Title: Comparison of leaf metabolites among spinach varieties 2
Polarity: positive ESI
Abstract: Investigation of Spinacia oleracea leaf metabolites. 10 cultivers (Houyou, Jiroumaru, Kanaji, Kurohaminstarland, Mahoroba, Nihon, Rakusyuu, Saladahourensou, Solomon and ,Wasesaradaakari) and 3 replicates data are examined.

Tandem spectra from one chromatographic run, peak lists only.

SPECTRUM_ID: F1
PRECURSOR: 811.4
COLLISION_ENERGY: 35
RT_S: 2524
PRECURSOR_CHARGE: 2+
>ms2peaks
1222.6/6
1221.6/2
1166.5/7
1165.5/15
1164.5/8
1066.5/5
1065.5/4
995.5/3
994.4/3
801.9/3
793.8/7
789.2/5
788.3/16
737.6/23
736.8/100
728.1/4
723.5/7
722.8/8
681.0/12
680.2/43
666.6/9
665.9/6

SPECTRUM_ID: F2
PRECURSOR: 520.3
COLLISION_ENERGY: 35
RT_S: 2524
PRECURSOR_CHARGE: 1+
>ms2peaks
502.3/52
345.2/2
184.1/100

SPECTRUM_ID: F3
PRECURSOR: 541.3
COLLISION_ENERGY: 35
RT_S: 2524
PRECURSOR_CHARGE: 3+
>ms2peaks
736.8/100
680.3/5
583.2/2
529.5/1
526.0/5
525.2/1
509.9/8
498.5/2
497.8/1
491.5/11
482.3/1

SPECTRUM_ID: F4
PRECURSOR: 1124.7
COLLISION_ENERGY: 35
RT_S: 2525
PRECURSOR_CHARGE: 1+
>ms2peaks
1106.7/24
1105.6/24
1096.6/4
1095.6/4
1067.7/1
1066.6/95
1065.6/100
1062.8/2
1061.7/1
1038.7/4
1037.6/3
995.6/6
994.6/8
949.6/2
948.7/1
899.6/2
898.6/1
864.6/1
863.5/2

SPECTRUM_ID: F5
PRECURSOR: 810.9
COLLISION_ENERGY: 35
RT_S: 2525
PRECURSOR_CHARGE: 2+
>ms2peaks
1222.6/4
1221.5/6
1166.5/4
1165.6/11
1164.5/14
1066.5/4
1065.5/7
994.5/4
801.6/2
794.2/3
793.2/6
788.1/18
737.4/10
736.6/100
728.4/2
727.5/4
722.6/10
680.1/55
671.8/2
666.1/12
456.2/2
308.3/3

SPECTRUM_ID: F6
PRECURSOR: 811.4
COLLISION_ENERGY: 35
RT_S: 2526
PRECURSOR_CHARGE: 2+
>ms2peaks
1222.6/8
1221.5/9
1166.6/5
1165.5/15
1164.5/18
1066.5/7
1065.5/11
995.4/3
801.7/7
794.2/9
793.3/11
789.0/5
788.2/24
737.9/4
737.1/100
736.3/51
722.8/15
681.1/11
680.2/63
667.0/3
666.1/19
308.2/4

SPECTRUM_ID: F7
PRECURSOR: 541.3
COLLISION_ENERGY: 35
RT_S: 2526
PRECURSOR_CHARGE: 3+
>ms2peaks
737.4/6
736.7/100
680.3/6
582.7/2
533.4/1
525.8/4
525.2/2
509.9/10
498.5/2
497.8/2
491.5/13
481.9/1
456.3/2

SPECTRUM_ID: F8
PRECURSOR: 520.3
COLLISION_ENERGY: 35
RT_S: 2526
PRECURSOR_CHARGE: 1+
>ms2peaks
502.5/55
345.1/2
184.1/100

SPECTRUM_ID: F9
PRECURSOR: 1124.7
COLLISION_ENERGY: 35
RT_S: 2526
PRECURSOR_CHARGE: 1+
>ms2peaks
1106.7/26
1105.7/19
1096.6/4
1095.6/3
1067.6/1
1066.6/100
1065.7/85
1062.7/2
1038.6/4
1037.6/2
995.7/6
994.6/7
949.7/1
948.6/1
899.6/2
898.6/1
864.6/2
863.6/2

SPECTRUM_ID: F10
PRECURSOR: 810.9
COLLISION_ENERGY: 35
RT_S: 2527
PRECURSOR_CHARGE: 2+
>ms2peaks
1222.6/4
1221.6/7
1165.6/10
1164.5/16
1066.4/4
1065.4/5
994.3/4
801.8/4
793.5/7
792.8/3
789.1/2
788.1/20
737.4/9
736.6/100
727.9/3
723.6/2
722.6/14
680.9/5
680.1/45
666.1/12
421.3/2
308.2/2

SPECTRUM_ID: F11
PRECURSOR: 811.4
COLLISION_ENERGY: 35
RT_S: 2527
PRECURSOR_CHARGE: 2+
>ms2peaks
1222.6/4
1221.6/6
1166.7/4
1165.5/14
1164.5/12
1066.5/5
1065.4/5
994.4/3
802.2/5
801.5/3
793.9/4
793.3/5
789.1/6
788.2/18
737.6/20
736.7/100
728.6/3
727.7/5
722.7/15
681.0/10
680.2/50
666.1/12

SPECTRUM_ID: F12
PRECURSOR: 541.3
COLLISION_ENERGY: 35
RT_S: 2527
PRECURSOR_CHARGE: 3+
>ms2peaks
737.4/8
736.8/100
680.3/7
626.5/1
583.0/3
525.9/7
525.0/1
509.8/11
498.0/4
491.5/14
484.2/1
482.3/2
456.3/2

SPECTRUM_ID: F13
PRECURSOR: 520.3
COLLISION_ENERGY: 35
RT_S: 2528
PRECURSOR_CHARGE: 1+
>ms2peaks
502.5/55
345.2/5
184.1/100

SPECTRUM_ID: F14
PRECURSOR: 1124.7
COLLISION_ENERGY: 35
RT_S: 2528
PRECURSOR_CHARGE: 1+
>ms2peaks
1106.7/27
1105.8/7
1096.7/3
1095.8/2
1067.6/2
1066.7/100
1065.8/40
1062.7/2
1039.0/2
1038.3/4
995.6/8
994.5/2
949.6/2
899.6/2
864.6/2
863.4/1

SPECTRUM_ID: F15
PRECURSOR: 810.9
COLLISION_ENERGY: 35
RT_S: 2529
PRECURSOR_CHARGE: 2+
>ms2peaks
1222.5/4
1221.6/6
1165.6/9
1164.5/18
1066.5/5
1065.5/8
995.6/3
994.4/4
794.1/3
793.2/7
789.1/3
788.1/22
737.4/14
736.6/100
728.0/4
722.6/13
681.0/5
680.0/46
666.5/7
665.8/5
538.4/2
308.3/3

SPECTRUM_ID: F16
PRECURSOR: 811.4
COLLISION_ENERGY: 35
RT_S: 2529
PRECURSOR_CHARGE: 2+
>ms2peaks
1222.6/7
1221.5/4
1166.7/3
1165.6/16
1164.5/13
1066.4/5
1065.4/6
994.5/4
801.9/6
793.8/10
789.0/5
788.3/16
737.5/16
736.7/100
728.4/3
723.6/4
722.7/10
681.0/11
680.2/40
666.7/6
666.0/5
308.2/3

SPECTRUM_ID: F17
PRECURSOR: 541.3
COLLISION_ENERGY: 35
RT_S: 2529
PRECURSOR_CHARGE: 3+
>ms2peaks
1222.5/1
737.4/11
736.8/100
680.5/4
626.3/1
583.2/2
525.9/7
509.9/10
498.1/3
491.6/13
482.4/1

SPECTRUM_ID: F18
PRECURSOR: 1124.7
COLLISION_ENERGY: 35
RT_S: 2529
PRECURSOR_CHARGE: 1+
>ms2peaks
1106.6/24
1105.7/19
1096.7/3
1095.7/2
1067.5/1
1066.6/100
1065.6/87
1062.7/1
1061.7/1
1038.6/4
1037.7/4
995.6/7
994.6/7
948.5/1
899.7/1
898.6/2
864.6/2
863.5/2

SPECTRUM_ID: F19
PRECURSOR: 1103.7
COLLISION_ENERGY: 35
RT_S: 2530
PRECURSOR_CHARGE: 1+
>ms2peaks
1085.7/50
1045.4/26
990.2/7
972.6/16
894.6/13
893.4/18
892.3/9
835.4/6
667.4/83
666.4/100
665.4/33
649.3/28
648.4/31
647.6/12
609.2/11
608.5/11
599.4/8
536.3/7
487.3/11
486.4/23
485.4/16
339.3/7

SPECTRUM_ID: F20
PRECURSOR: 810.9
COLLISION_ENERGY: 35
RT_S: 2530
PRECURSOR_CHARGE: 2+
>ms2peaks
1222.5/7
1221.6/11
1166.5/4
1165.5/12
1164.6/27
1066.5/4
1065.5/12
995.4/4
994.4/5
801.8/6
794.1/3
793.2/12
788.1/22
737.0/70
736.3/100
727.7/7
722.6/19
680.5/38
679.9/41
671.7/3
666.1/21
308.3/4

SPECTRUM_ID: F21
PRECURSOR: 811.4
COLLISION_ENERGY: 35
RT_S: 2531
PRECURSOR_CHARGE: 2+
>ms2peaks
1222.7/4
1221.6/7
1166.6/3
1165.6/11
1164.6/16
1066.5/4
1065.5/5
994.4/4
801.8/6
793.6/7
792.8/4
789.0/5
788.1/18
737.5/15
736.7/100
727.7/5
723.1/10
722.4/7
681.0/10
680.1/48
666.6/6
665.9/7

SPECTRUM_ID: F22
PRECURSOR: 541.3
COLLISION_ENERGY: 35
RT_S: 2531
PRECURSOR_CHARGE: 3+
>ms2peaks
736.8/100
680.4/5
626.3/1
583.1/2
525.9/8
509.9/10
498.1/4
491.6/12
404.7/1

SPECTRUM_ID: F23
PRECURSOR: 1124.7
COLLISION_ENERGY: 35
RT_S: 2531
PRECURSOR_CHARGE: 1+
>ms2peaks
1106.7/26
1105.7/20
1096.7/4
1095.7/3
1067.6/2
1066.6/100
1065.7/84
1062.6/1
1038.8/4
1037.7/3
995.6/7
994.6/6
899.6/1
898.5/1
864.6/2
863.5/2

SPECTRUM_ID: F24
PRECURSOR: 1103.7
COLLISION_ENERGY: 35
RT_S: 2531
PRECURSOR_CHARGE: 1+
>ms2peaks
1085.6/41
1084.8/16
1045.5/30
971.3/5
894.5/8
893.5/9
747.2/6
667.3/70
666.4/100
665.4/35
649.3/13
648.3/31
647.5/19
633.5/6
609.4/6
608.3/7
607.3/7
505.2/8
487.3/10
486.3/23
485.4/15
339.3/8

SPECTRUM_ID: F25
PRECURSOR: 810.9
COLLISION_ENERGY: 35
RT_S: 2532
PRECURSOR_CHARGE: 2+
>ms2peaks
1222.5/9
1221.5/12
1166.7/3
1165.6/15
1164.6/25
1066.5/6
1065.5/12
994.5/7
801.7/9
793.7/12
792.9/4
788.6/17
787.9/18
737.0/95
736.3/100
728.3/4
727.6/8
722.6/19
680.5/49
679.8/51
666.1/22
456.3/5

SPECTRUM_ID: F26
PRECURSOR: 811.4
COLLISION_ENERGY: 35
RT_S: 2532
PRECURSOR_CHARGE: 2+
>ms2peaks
1222.6/5
1221.6/5
1166.5/4
1165.5/13
1164.5/13
1066.6/4
1065.5/6
995.5/3
802.5/3
801.7/5
794.6/3
793.5/7
789.0/7
788.2/14
737.5/18
736.7/100
728.3/4
722.7/12
681.0/12
680.2/49
666.6/8
665.9/6

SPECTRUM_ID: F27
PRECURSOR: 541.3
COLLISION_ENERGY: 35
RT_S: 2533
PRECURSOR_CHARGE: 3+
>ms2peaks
808.5/1
736.8/100
680.2/5
626.3/1
583.3/2
525.8/7
509.9/10
497.9/4
491.5/12
482.2/2
475.1/1
456.2/2
454.0/1

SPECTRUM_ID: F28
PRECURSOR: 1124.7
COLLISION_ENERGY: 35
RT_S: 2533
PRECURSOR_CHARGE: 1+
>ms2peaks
1106.7/25
1105.7/19
1096.7/3
1095.6/4
1067.6/2
1066.6/100
1065.7/82
1062.8/2
1061.7/2
1038.6/4
1037.7/3
995.7/6
994.6/7
949.8/1
948.8/1
899.7/2
898.6/2
864.6/2
863.5/2

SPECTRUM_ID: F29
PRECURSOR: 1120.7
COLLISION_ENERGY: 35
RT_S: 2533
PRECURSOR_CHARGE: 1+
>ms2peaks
1093.7/100
1077.7/23
1063.6/22
1062.5/28
1010.6/52
1007.6/65
994.8/6
990.1/20
988.8/12
964.7/31
881.4/34
877.7/19
864.0/15
836.5/38
811.7/22
808.4/22
765.1/7
750.7/14
651.5/16
619.5/9
575.5/10
490.5/17

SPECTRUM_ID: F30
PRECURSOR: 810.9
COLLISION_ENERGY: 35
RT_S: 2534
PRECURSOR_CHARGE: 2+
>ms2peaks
1222.5/6
1221.6/7
1165.7/10
1164.6/13
1066.6/4
1065.6/8
994.4/3
801.6/3
794.0/3
793.1/5
789.0/4
788.2/17
737.5/10
736.6/100
728.6/2
727.8/5
723.1/6
722.4/7
680.6/20
679.9/33
666.1/12
308.3/2

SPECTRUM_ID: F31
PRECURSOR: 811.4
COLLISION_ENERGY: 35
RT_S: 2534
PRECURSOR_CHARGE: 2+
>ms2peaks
1222.6/6
1221.6/4
1166.4/4
1165.5/15
1164.5/12
1066.6/5
1065.6/8
995.5/3
994.6/3
802.0/9
794.1/5
793.3/4
789.1/5
788.4/17
737.5/31
736.7/100
728.2/7
723.6/3
722.8/14
681.0/11
680.2/51
666.2/14

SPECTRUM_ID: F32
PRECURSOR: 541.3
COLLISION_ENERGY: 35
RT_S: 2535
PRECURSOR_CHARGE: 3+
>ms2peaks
736.8/100
680.3/2
626.4/1
583.1/3
525.9/5
525.3/2
510.1/7
498.0/5
491.6/12
482.1/2
456.4/1

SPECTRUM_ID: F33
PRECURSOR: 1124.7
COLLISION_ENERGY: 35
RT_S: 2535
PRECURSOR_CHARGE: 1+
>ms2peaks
1106.7/24
1105.7/17
1096.6/4
1095.6/2
1067.7/2
1066.6/100
1065.6/75
1062.8/2
1038.7/4
1037.6/3
995.7/8
994.6/5
949.7/1
948.8/1
898.6/2
864.6/2
863.5/2

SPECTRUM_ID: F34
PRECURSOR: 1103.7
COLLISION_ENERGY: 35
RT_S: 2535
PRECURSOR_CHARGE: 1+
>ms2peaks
1085.6/59
1084.5/20
1045.5/24
1044.6/13
972.5/7
894.4/13
892.4/8
747.3/6
667.4/73
666.3/100
665.3/54
649.3/22
648.3/41
647.3/15
609.5/6
608.6/10
537.3/6
487.4/17
486.4/20
485.4/21
340.3/6
339.2/7

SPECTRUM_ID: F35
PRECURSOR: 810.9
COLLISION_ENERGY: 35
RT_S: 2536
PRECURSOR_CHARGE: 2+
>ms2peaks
1222.6/7
1221.6/10
1165.6/13
1164.6/29
1066.6/6
1065.5/11
994.5/4
801.8/10
793.6/11
792.8/5
788.0/21
737.0/68
736.4/100
727.6/5
722.7/25
680.6/37
679.9/51
667.0/4
666.1/22
538.4/4
439.0/4
308.3/5

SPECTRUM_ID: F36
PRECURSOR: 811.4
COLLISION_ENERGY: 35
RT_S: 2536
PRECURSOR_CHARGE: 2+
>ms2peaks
1222.6/11
1166.5/8
1165.6/24
1164.5/11
1066.5/8
1065.5/7
802.1/9
794.4/6
793.7/10
789.1/11
788.3/22
737.9/10
737.1/100
736.5/45
728.0/9
723.7/7
722.8/14
681.6/5
680.9/15
680.2/64
666.5/12
665.7/4

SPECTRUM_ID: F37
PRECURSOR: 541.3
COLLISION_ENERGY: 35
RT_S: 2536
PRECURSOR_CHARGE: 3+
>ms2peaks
1222.5/1
736.8/100
680.2/4
626.3/1
583.0/2
529.4/1
525.7/5
509.9/7
498.1/3
491.5/10
482.1/1
456.3/1

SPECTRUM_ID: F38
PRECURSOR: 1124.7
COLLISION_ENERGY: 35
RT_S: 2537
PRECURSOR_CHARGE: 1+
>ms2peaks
1106.7/24
1105.7/19
1096.8/4
1095.7/3
1067.6/1
1066.7/100
1065.7/81
1062.8/1
1061.7/1
1038.7/4
1037.8/3
995.7/7
994.6/7
949.7/1
948.7/1
899.7/1
864.6/2
863.5/2

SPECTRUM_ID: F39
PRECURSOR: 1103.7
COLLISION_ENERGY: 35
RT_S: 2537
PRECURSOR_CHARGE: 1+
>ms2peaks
1085.7/66
1084.7/16
1075.7/7
1045.4/35
972.4/9
894.4/8
893.4/12
892.5/14
667.3/81
666.3/100
665.3/55
649.3/26
648.3/40
647.4/9
609.3/6
608.4/13
607.4/7
487.3/20
486.4/29
485.4/28
372.3/8
339.1/8

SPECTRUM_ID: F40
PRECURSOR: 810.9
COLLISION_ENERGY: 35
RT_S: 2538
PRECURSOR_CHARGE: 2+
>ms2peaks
1222.5/4
1221.6/7
1165.5/11
1164.5/20
1066.4/3
1065.4/7
994.4/3
801.8/3
794.0/3
793.2/10
789.0/4
788.0/15
737.5/9
736.6/100
727.6/3
723.6/2
722.6/12
681.0/5
680.1/47
666.1/10
555.4/2
456.2/2

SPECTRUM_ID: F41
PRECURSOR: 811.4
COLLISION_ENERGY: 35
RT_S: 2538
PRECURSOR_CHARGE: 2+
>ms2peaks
1222.6/7
1221.6/5
1166.5/6
1165.6/15
1164.6/13
1066.5/6
1065.5/8
995.3/4
802.2/9
794.2/5
793.4/6
788.6/23
787.8/5
737.4/30
736.7/100
723.1/12
722.5/4
681.4/4
680.5/49
679.8/15
666.6/11
665.9/6

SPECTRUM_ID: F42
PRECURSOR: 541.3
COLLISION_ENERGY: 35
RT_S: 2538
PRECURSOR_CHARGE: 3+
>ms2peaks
736.9/100
680.2/4
626.3/1
583.1/2
525.7/5
509.9/8
498.1/4
491.6/11
475.4/1
453.9/1

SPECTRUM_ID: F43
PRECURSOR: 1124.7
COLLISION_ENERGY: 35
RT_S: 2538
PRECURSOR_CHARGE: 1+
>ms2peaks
1106.7/29
1105.7/16
1096.7/5
1095.7/2
1067.6/2
1066.7/100
1065.8/89
1062.7/2
1061.6/1
1038.6/4
1037.7/2
995.7/8
994.6/6
899.7/1
898.7/2
864.5/2
863.5/2

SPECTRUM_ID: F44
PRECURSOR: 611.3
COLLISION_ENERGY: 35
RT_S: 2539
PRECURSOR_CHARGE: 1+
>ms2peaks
593.2/4
592.3/3
579.3/8
578.3/33
450.3/18
449.3/98
448.4/47
437.2/13
436.2/9
435.3/3
399.3/16
398.3/100
397.3/45
369.3/10
368.3/6
367.2/4
366.2/13
365.2/7
237.2/5
236.2/6
196.1/7
195.1/14

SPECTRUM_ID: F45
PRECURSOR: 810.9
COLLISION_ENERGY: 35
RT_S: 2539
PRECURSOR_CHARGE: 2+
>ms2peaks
1222.6/4
1221.5/5
1166.7/2
1165.7/9
1164.6/16
1066.5/3
1065.6/7
994.7/3
801.7/4
794.1/4
793.2/7
789.0/3
788.1/20
764.1/2
736.7/100
727.7/4
723.1/7
722.4/6
680.5/25
679.8/29
666.1/11
308.2/3

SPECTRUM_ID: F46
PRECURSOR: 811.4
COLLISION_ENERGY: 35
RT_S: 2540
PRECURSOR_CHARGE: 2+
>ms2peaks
1222.6/8
1221.7/4
1166.6/5
1165.5/16
1164.5/12
1066.6/5
1065.6/5
995.5/4
802.0/7
794.1/8
793.2/7
789.1/7
788.3/17
737.5/32
736.7/100
728.7/4
727.9/4
723.4/5
722.8/9
681.0/16
680.2/53
666.3/15

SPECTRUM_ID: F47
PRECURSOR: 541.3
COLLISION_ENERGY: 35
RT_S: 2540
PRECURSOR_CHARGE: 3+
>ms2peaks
1222.6/1
736.8/100
680.2/5
627.4/1
626.4/1
583.1/2
525.8/4
510.0/8
498.0/4
491.6/11

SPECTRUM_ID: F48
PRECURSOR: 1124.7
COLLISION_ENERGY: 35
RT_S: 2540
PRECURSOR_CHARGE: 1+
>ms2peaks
1106.7/24
1105.6/23
1096.6/3
1095.6/3
1067.5/2
1066.7/99
1065.6/100
1062.8/1
1061.7/1
1038.7/4
1037.7/3
995.7/7
994.6/6
949.7/1
948.6/1
899.7/1
898.7/2
882.6/1
864.6/2
863.6/3

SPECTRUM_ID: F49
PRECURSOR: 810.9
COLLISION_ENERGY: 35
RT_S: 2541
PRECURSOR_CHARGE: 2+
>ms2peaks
1222.6/10
1221.6/16
1165.6/17
1164.5/35
1066.5/7
1065.5/14
994.5/6
801.8/7
794.1/5
793.2/16
789.0/6
788.1/37
737.0/100
736.3/91
727.7/8
723.3/14
722.4/17
680.9/13
680.1/86
666.0/19
538.4/4
439.2/4

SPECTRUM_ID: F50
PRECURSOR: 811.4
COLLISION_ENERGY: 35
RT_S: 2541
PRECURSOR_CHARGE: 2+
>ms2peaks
1222.6/8
1221.6/5
1166.6/4
1165.6/16
1164.6/14
1066.5/7
1065.5/6
995.5/4
802.0/7
794.2/3
793.3/7
788.9/5
788.2/22
738.0/5
737.0/100
736.3/38
727.8/4
723.4/3
722.7/14
680.6/42
679.9/25
666.3/14

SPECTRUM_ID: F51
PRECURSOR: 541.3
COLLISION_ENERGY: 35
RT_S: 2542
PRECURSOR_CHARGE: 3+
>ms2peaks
736.9/100
680.2/3
626.3/1
583.4/2
582.6/1
525.9/5
525.2/2
509.9/8
498.0/3
491.5/12
482.1/2
475.2/1
456.2/1
453.9/1
404.7/1

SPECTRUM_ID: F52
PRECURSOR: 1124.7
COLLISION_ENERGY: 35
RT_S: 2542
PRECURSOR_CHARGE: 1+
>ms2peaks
1106.7/25
1105.7/12
1096.7/4
1095.6/2
1067.6/2
1066.6/100
1065.6/57
1062.9/2
1038.6/3
1037.8/3
995.7/7
994.6/4
949.8/1
899.7/1
898.7/1
864.5/2
863.4/1

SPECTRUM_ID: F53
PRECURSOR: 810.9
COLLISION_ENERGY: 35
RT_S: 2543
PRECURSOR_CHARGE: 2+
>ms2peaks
1222.6/3
1221.5/7
1166.6/3
1165.5/11
1164.5/20
1066.6/4
1065.5/8
994.5/5
801.8/4
793.7/5
793.0/3
788.1/20
737.4/14
736.6/100
727.7/6
723.1/8
722.4/5
680.9/4
680.1/55
667.0/3
666.1/15
308.3/2

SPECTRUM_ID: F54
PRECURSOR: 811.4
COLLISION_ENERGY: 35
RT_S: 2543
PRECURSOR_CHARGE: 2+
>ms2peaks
1222.6/7
1221.5/7
1166.6/5
1165.5/15
1164.5/16
1066.5/6
1065.5/8
994.4/5
801.9/14
793.6/8
788.9/8
788.2/21
738.0/5
737.0/100
736.3/55
728.2/7
723.7/5
722.8/11
681.0/11
680.2/65
666.5/16
665.7/6

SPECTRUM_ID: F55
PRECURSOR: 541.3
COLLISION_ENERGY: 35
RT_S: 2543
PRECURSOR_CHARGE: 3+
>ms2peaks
737.4/7
736.8/100
680.3/5
626.3/1
583.4/2
582.8/2
533.5/1
525.9/7
524.8/1
509.9/7
498.0/5
491.6/12
489.7/1
482.2/2
475.2/2
456.3/1
453.9/2

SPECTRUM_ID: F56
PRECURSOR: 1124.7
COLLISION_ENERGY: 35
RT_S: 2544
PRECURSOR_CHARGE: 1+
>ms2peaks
1106.7/22
1105.7/23
1096.7/4
1095.7/3
1067.8/1
1066.7/92
1065.7/100
1061.7/1
1038.7/4
1037.6/4
995.6/7
994.6/7
949.7/1
948.7/1
899.8/2
898.6/2
864.5/2
863.5/2

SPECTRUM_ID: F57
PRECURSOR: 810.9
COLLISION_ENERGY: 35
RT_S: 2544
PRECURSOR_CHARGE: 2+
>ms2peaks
1222.6/6
1221.6/13
1166.5/3
1165.6/16
1164.6/30
1066.5/5
1065.5/13
994.5/9
801.6/7
793.8/7
793.2/13
789.1/4
788.1/31
737.0/85
736.4/100
728.5/4
727.6/6
723.5/4
722.7/21
680.5/31
679.9/51
666.0/23

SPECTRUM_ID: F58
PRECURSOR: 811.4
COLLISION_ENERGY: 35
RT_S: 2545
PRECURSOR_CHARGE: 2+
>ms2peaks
1222.6/4
1221.6/6
1166.6/4
1165.6/11
1164.5/13
1066.6/4
1065.5/5
995.5/3
994.5/3
801.8/6
794.0/5
793.2/6
789.0/3
788.2/16
737.6/19
736.7/100
727.8/5
723.6/3
722.7/11
680.5/33
679.9/24
666.2/13

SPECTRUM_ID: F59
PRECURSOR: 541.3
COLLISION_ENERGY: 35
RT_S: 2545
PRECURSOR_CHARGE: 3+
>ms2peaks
736.9/100
680.2/6
583.1/2
525.9/8
510.0/9
498.3/3
497.7/2
491.6/15
482.2/1

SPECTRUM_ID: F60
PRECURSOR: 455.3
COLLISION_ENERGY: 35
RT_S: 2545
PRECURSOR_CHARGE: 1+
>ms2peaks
437.1/100
394.2/3
314.3/66
313.3/11

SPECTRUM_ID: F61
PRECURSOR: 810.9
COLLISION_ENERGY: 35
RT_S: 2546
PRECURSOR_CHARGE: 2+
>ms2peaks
1222.7/4
1221.5/7
1166.5/3
1165.6/10
1164.6/16
1066.6/4
1065.6/10
994.5/4
801.6/4
794.1/4
793.2/9
788.9/3
788.2/15
737.4/13
736.6/100
727.8/5
722.6/14
680.5/25
679.9/36
666.5/7
665.8/8
308.3/4

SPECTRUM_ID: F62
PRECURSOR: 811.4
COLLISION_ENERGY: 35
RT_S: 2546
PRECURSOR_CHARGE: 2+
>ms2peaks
1222.6/5
1221.6/6
1166.7/4
1165.6/10
1164.5/13
1066.5/5
1065.6/7
802.2/5
793.9/5
793.2/7
789.1/4
788.1/17
737.5/16
736.7/100
727.8/5
723.5/3
722.7/11
681.0/11
680.1/46
666.6/7
665.9/6
308.3/3

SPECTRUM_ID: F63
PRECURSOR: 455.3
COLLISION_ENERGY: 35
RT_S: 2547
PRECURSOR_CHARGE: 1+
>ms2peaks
437.2/100
394.1/5
314.4/64
313.3/9
283.5/1
